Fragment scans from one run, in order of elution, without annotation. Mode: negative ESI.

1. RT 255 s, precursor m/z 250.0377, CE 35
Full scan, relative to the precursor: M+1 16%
66.0335 : 179 | 79.9559 : 289 | 80.0490 : 603 | 87.8676 : 196 | 92.0490 : 4312 | 96.0440 : 286 | 110.0597 : 1315 | 112.0384 : 185 | 114.9843 : 348 | 121.0312 : 396 | 124.0387 : 1835 | 147.0853 : 208 | 154.0493 : 2510 | 158.0268 : 229 | 166.0527 : 10000 | 168.0287 : 362 | 174.0216 : 220 | 187.9989 : 466 | 198.9374 : 204 | 202.0161 : 526

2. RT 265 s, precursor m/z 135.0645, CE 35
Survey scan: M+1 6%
55.0175 : 386 | 59.0122 : 106 | 65.0130 : 163 | 69.0330 : 1006 | 71.0123 : 790 | 73.0279 : 260 | 75.0072 : 135 | 76.9688 : 118 | 85.0279 : 1718 | 87.0201 : 148 | 87.0436 : 10000 | 87.0648 : 184 | 88.0472 : 261 | 92.0238 : 3657 | 93.0272 : 142 | 94.9791 : 257 | 103.0383 : 115 | 109.9407 : 352 | 135.0641 : 1208

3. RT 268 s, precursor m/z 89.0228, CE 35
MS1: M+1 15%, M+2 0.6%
58.0045 : 1087 | 59.0123 : 10000 | 71.0124 : 922 | 72.9916 : 1779 | 73.0191 : 3064 | 74.0224 : 562 | 74.9891 : 3171 | 89.0228 : 1225

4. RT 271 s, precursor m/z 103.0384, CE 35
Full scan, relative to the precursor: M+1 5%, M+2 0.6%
57.0330 : 341 | 59.0123 : 10000 | 59.0236 : 7764 | 60.0075 : 176 | 60.0157 : 138 | 60.0269 : 188 | 73.0279 : 7480 | 103.0384 : 3730

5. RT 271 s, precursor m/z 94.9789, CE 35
76.9684 : 10000 | 76.9885 : 141 | 79.9558 : 106 | 94.9789 : 5122

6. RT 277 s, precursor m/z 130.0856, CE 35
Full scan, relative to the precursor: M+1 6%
130.0401 : 68 | 130.0485 : 142 | 130.0857 : 10000 | 130.1060 : 151 | 130.1188 : 53 | 130.1278 : 176

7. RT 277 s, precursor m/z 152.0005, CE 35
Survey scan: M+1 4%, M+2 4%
79.9557 : 1575 | 80.9634 : 583 | 88.0386 : 292 | 106.9791 : 1840 | 122.0357 : 226 | 137.1695 : 72 | 152.0007 : 10000

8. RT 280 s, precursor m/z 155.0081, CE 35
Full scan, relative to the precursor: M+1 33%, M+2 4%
110.9848 : 158 | 111.0184 : 10000 | 111.0476 : 141 | 112.0218 : 1267 | 155.0085 : 104

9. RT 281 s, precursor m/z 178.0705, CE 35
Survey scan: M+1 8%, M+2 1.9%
59.9837 : 205 | 60.9916 : 10000 | 61.9868 : 555 | 116.0702 : 668

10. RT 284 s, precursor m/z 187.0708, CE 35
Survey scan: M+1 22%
58.0283 : 3931 | 61.9868 : 108 | 83.0597 : 286 | 84.0438 : 224 | 98.0230 : 115 | 101.0703 : 1230 | 102.0543 : 113 | 109.0390 : 247 | 115.0193 : 1776 | 125.0353 : 170 | 125.0704 : 10000 | 125.0954 : 187 | 125.1082 : 168 | 126.0734 : 451 | 127.0496 : 8594 | 127.0878 : 130 | 128.0336 : 1614 | 128.0530 : 413 | 143.0706 : 172 | 143.0806 : 819 | 144.0642 : 138 | 145.0602 : 8936 | 145.1073 : 138 | 146.0639 : 431 | 148.0421 : 363 | 169.0601 : 1713 | 170.0431 : 110 | 187.0708 : 3010

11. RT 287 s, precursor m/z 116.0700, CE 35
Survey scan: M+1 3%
59.0123 : 415 | 59.9838 : 4744 | 60.9916 : 2460 | 71.0124 : 181 | 72.0403 : 168 | 72.0438 : 956 | 72.9645 : 136 | 72.9680 : 850 | 72.9914 : 170 | 73.0280 : 1127 | 74.0232 : 10000 | 86.0231 : 901 | 98.0229 : 298 | 99.0070 : 173 | 116.0702 : 2433

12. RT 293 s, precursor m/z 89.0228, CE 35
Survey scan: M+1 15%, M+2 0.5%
71.0123 : 256 | 83.0366 : 51 | 84.8969 : 59 | 87.0072 : 207 | 89.0228 : 10000

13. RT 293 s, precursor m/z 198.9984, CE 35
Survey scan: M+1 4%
58.9923 : 2028 | 62.9626 : 824 | 68.9942 : 2661 | 77.0139 : 181 | 78.9574 : 313 | 80.9730 : 285 | 96.9585 : 140 | 107.0835 : 102 | 116.9479 : 100 | 124.9994 : 626 | 128.9579 : 127 | 128.9952 : 10000 | 129.0359 : 120 | 129.9984 : 127 | 130.9907 : 242 | 146.9859 : 1492 | 152.9948 : 112 | 155.1064 : 424 | 180.9418 : 173 | 181.1333 : 220

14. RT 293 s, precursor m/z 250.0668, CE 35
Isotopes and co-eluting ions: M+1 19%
58.0285 : 115 | 61.9868 : 10000 | 79.9557 : 119 | 92.0488 : 211 | 110.0594 : 167 | 124.0385 : 121 | 125.0703 : 1113 | 127.0496 : 1078 | 143.0807 : 270 | 145.0601 : 1313 | 154.0491 : 201 | 166.0527 : 4041 | 169.0605 : 761 | 187.0710 : 2896

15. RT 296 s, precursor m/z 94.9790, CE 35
76.9684 : 10000 | 94.9790 : 4685

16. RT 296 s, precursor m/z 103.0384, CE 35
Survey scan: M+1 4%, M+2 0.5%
57.0331 : 745 | 59.0123 : 10000 | 59.0236 : 8862 | 59.0486 : 126 | 60.0076 : 786 | 60.0269 : 343 | 73.0279 : 5273 | 103.0384 : 3455

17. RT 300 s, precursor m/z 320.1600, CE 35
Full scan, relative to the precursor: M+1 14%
61.9868 : 153 | 72.0075 : 712 | 74.0232 : 789 | 116.0489 : 2703 | 130.0654 : 115 | 142.0643 : 679 | 146.0441 : 897 | 159.0912 : 1625 | 161.0478 : 117 | 186.0544 : 328 | 203.0811 : 10000 | 203.1086 : 154

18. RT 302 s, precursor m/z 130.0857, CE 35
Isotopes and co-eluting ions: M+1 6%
130.0457 : 82 | 130.0857 : 10000 | 130.1218 : 115

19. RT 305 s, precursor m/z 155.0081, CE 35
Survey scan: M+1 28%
77.9532 : 102 | 109.0396 : 148 | 110.9877 : 196 | 111.0184 : 10000 | 111.0466 : 101 | 112.0218 : 1547 | 155.0093 : 140

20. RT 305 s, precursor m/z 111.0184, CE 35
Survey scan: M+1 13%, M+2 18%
52.0569 : 832 | 59.6856 : 835 | 79.2222 : 1092 | 82.5924 : 1091 | 83.0119 : 2090 | 99.7986 : 1130 | 100.7814 : 869 | 111.0183 : 10000

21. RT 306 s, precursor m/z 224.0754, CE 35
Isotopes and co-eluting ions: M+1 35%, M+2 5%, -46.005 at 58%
58.0363 : 1250 | 59.0123 : 460 | 59.0397 : 994 | 61.0192 : 514 | 62.9626 : 3933 | 71.0122 : 451 | 72.0156 : 945 | 73.0189 : 786 | 75.0072 : 6406 | 76.0105 : 1713 | 77.0138 : 8599 | 80.9729 : 638 | 85.0188 : 707 | 86.0313 : 2532 | 87.0346 : 10000 | 88.0381 : 2883 | 97.0188 : 793 | 98.0220 : 891 | 100.0104 : 421 | 115.0299 : 2266 | 116.0329 : 2622 | 130.0644 : 1177 | 132.0271 : 630 | 160.0235 : 448 | 162.0756 : 437 | 163.0507 : 1417 | 206.0655 : 719 | 224.0769 : 6021

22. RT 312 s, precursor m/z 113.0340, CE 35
62.1414 : 759 | 68.9943 : 10000 | 69.0329 : 1360 | 85.0280 : 2073 | 91.2432 : 1141

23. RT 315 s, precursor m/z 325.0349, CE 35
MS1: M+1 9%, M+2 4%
79.9556 : 270 | 94.9791 : 245 | 124.9486 : 111 | 124.9897 : 10000 | 125.0261 : 180 | 199.0364 : 144

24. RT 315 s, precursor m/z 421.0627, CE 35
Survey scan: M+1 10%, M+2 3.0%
62.9625 : 1703 | 80.9729 : 307 | 199.0064 : 114 | 199.0361 : 10000 | 199.0740 : 132 | 199.1091 : 131

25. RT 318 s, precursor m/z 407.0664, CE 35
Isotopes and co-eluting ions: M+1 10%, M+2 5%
62.9626 : 5767 | 78.9573 : 114 | 80.9730 : 1897 | 135.0281 : 168 | 151.0151 : 294 | 161.0612 : 156 | 181.0253 : 321 | 199.0361 : 7012 | 200.0390 : 179 | 203.0825 : 105 | 207.0220 : 654 | 225.0336 : 390 | 270.9937 : 1226 | 279.1241 : 224 | 289.0029 : 129 | 325.0851 : 1898 | 343.0957 : 10000 | 389.0562 : 1879 | 407.0674 : 149

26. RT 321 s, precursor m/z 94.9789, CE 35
76.9684 : 10000 | 94.9789 : 4683

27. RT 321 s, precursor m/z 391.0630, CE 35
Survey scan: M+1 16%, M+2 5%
57.0331 : 626 | 62.9626 : 656 | 67.0173 : 202 | 71.0122 : 292 | 80.9730 : 163 | 83.0123 : 114 | 85.0279 : 1309 | 101.0227 : 235 | 128.9758 : 139 | 129.0176 : 10000 | 129.0540 : 152 | 147.0284 : 104 | 191.0182 : 1393 | 199.0361 : 4253

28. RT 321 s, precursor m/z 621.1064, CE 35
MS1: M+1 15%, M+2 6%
62.9625 : 535 | 199.0048 : 134 | 199.0361 : 10000 | 199.1142 : 119 | 421.0625 : 287

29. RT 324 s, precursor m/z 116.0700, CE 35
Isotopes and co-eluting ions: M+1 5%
60.9915 : 136 | 73.0279 : 70 | 74.0232 : 105 | 116.0701 : 10000

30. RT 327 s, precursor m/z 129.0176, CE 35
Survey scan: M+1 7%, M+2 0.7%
57.0331 : 4128 | 57.9308 : 216 | 58.9923 : 4175 | 67.0173 : 10000 | 68.0208 : 269 | 68.9941 : 3777 | 71.0125 : 405 | 83.0125 : 290 | 85.0278 : 1854 | 95.0803 : 226 | 129.0178 : 724

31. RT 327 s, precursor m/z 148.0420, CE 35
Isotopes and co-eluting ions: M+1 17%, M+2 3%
59.0123 : 7466 | 72.9913 : 4331 | 73.0280 : 5986 | 75.0072 : 10000 | 89.0226 : 9668 | 99.9673 : 4983

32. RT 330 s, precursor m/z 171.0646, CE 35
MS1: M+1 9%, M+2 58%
51.0197 : 389 | 56.0823 : 462 | 58.0283 : 4146 | 70.0282 : 2002 | 71.0125 : 674 | 76.9685 : 592 | 87.0072 : 480 | 87.0546 : 1210 | 96.0074 : 2227 | 99.0072 : 743 | 101.0702 : 1061 | 111.0075 : 818 | 111.0549 : 3430 | 111.0800 : 1287 | 113.0340 : 1637 | 114.0182 : 2695 | 120.9653 : 522 | 121.8942 : 522 | 127.0496 : 1488 | 129.0906 : 1138 | 130.0488 : 611 | 131.0446 : 1794 | 146.8923 : 543 | 154.9459 : 10000 | 154.9583 : 1458 | 155.0446 : 9404 | 155.9454 : 1301

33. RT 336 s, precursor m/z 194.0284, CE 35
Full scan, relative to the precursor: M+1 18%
59.0406 : 4885 | 60.0430 : 10000 | 80.9631 : 7383 | 94.0855 : 6401 | 110.0708 : 6685 | 134.0342 : 9736 | 175.9645 : 6030

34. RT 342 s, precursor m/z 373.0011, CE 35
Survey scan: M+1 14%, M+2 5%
62.9625 : 1965 | 80.9729 : 418 | 129.0176 : 349 | 151.0246 : 159 | 198.9528 : 417 | 199.0361 : 10000 | 199.0737 : 123 | 216.9632 : 102

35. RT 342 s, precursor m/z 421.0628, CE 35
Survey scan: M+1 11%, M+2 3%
62.9626 : 1703 | 80.9730 : 298 | 166.0528 : 195 | 198.9561 : 107 | 199.0059 : 168 | 199.0361 : 10000 | 199.1057 : 110 | 200.0399 : 228

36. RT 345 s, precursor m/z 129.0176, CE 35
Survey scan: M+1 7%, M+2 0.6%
59.0123 : 209 | 70.0281 : 206 | 85.0644 : 107 | 87.0437 : 187 | 88.0164 : 199 | 88.0388 : 10000 | 89.0422 : 270 | 102.0179 : 140

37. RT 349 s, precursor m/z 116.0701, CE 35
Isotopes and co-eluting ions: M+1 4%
60.9916 : 309 | 72.9679 : 81 | 73.0277 : 119 | 98.0228 : 96 | 116.0701 : 10000

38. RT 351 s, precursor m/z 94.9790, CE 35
76.9684 : 10000 | 77.9680 : 101 | 94.9789 : 4648

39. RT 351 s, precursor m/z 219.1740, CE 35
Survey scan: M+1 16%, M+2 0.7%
219.0786 : 87 | 219.1177 : 56 | 219.1290 : 93 | 219.1741 : 10000 | 219.2585 : 139

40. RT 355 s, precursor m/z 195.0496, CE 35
54.9227 : 2450 | 65.9944 : 2578 | 75.0072 : 8359 | 125.8366 : 2981 | 161.1535 : 3123 | 176.9278 : 10000 | 195.0478 : 5781

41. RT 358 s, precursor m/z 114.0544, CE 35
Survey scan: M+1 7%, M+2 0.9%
66.0333 : 202 | 71.0123 : 336 | 86.0232 : 157 | 114.0544 : 10000

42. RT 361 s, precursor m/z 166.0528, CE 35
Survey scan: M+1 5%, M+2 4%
68.9942 : 652 | 79.9557 : 3411 | 80.9636 : 277 | 122.0313 : 68 | 166.0527 : 10000

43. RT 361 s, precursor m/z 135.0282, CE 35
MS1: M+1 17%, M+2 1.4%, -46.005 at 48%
59.0123 : 294 | 71.0122 : 280 | 72.9915 : 1315 | 75.0072 : 10000 | 76.0105 : 707 | 87.0072 : 142 | 89.0228 : 344 | 109.9406 : 142 | 117.0177 : 932 | 135.0282 : 6948

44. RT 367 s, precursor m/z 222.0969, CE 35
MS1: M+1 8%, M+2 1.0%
57.0331 : 1162 | 59.0124 : 1226 | 59.9837 : 1134 | 60.9916 : 10000 | 71.0123 : 1350 | 72.0939 : 135 | 73.0279 : 4126 | 75.0073 : 183 | 83.0122 : 467 | 84.0439 : 314 | 87.0071 : 526 | 100.9062 : 166 | 101.0227 : 3696 | 130.0492 : 1247 | 201.0710 : 160

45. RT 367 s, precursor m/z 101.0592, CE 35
56.9943 : 8818 | 57.0330 : 252 | 59.0124 : 146 | 60.9916 : 4749 | 71.0121 : 385 | 73.0278 : 468 | 83.0117 : 176 | 99.0412 : 312 | 101.0591 : 10000

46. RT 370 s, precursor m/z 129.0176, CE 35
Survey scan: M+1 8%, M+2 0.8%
57.0331 : 1892 | 58.9923 : 10000 | 67.0174 : 4690 | 68.9941 : 8465 | 71.0122 : 284 | 83.0123 : 374 | 85.0280 : 1971 | 129.0180 : 489

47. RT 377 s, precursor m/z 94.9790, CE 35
76.9684 : 10000 | 94.9790 : 4700

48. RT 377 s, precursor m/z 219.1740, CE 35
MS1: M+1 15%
60.9916 : 195 | 219.1741 : 10000

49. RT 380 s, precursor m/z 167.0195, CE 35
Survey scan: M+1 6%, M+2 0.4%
68.9942 : 355 | 69.0079 : 258 | 79.9556 : 91 | 96.0186 : 916 | 97.0026 : 232 | 123.0293 : 104 | 123.9769 : 104 | 124.0135 : 6328 | 125.0171 : 103 | 142.0236 : 165 | 167.0194 : 10000

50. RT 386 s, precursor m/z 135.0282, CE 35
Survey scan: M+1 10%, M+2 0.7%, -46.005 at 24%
59.0124 : 555 | 71.0123 : 376 | 72.9915 : 1431 | 75.0072 : 10000 | 76.0103 : 315 | 87.0072 : 131 | 89.0229 : 990 | 109.9401 : 108 | 117.0175 : 563 | 135.0282 : 6704

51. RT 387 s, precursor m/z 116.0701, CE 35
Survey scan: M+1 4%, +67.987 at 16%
59.0122 : 480 | 60.9916 : 2747 | 72.9680 : 887 | 73.0279 : 1312 | 73.0676 : 176 | 73.0794 : 180 | 74.0229 : 182 | 88.0384 : 385 | 116.0700 : 10000

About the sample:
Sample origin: Mus musculus
Acquired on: Thermo Q Exactive Orbitrap
Time: embryonic day 15
Health: diabetic pregnancy (hyperglycemic)
Genotype: Akita diabetic dam
Material: maternal serum
Treatment: 13C-glucose infusion of dam for 3 hours
Title: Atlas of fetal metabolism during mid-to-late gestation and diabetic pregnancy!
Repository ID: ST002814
